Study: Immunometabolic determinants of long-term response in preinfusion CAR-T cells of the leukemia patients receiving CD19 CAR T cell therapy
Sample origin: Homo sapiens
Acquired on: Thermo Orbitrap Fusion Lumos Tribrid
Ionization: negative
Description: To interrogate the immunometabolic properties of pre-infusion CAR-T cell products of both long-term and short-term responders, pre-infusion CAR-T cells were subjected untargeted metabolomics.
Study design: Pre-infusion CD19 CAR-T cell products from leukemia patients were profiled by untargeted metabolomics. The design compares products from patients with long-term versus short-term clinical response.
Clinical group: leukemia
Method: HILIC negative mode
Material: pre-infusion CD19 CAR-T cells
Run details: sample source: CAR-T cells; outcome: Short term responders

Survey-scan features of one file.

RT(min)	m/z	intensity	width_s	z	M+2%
1.17	93.035	2.5e4	4	-	-
1.18	239.032	8.6e4	13	-	-
1.18	172.062	4.5e4	22	-	-
1.18	82.041	3.7e4	13	-	-
1.18	259.999	3.6e4	12	-	-
1.18	126.056	3.4e4	19	-	-
1.18	137.027	3.1e4	12	-	-
1.18	173.004	3.1e4	12	-	-
1.18	271.211	2.8e4	4	-	-
1.19	265.947	7.3e4	15	-	-
1.19	460.763	6.1e4	7	-	-
1.19	197.061	4.8e4	3	-	-
1.19	202.112	4.4e4	6	-	-
1.19	241.072	3.1e4	7	-	-
1.19	213.113	2.7e4	11	-	-
1.19	215.959	2.7e4	5	-	-
1.19	213.015	2.5e4	8	-	-
1.20	291.970	7.5e4	17	-	-
1.20	88.015	7.5e4	11	-	-
1.20	297.134	4.7e4	7	-	-
1.20	243.006	4.5e4	12	-	-
1.20	295.085	3.3e4	11	-	-
1.20	202.126	3.2e4	3	-	-
1.20	127.004	3.0e4	11	-	-
1.20	277.955	2.7e4	4	-	-
1.20	149.061	2.6e4	6	-	-
1.20	227.973	1.4e5	79	-	-
1.20	245.984	9.1e4	207	-	-
1.20	131.035	7.3e4	5	-	-
1.20	118.030	5.4e4	12	-	-
1.20	121.014	4.5e4	12	-	-
1.21	196.995	2.6e5	13	-	-
1.21	169.017	1.4e5	10	-	-
1.21	248.080	9.6e4	7	-	-
1.21	221.031	7.6e4	15	-	-
1.21	255.088	7.5e4	7	-	-
1.21	136.991	7.4e4	18	-	-
1.21	228.980	6.8e4	16	-	-
1.21	280.997	4.0e4	6	-	-
1.21	178.984	3.3e4	10	-	-
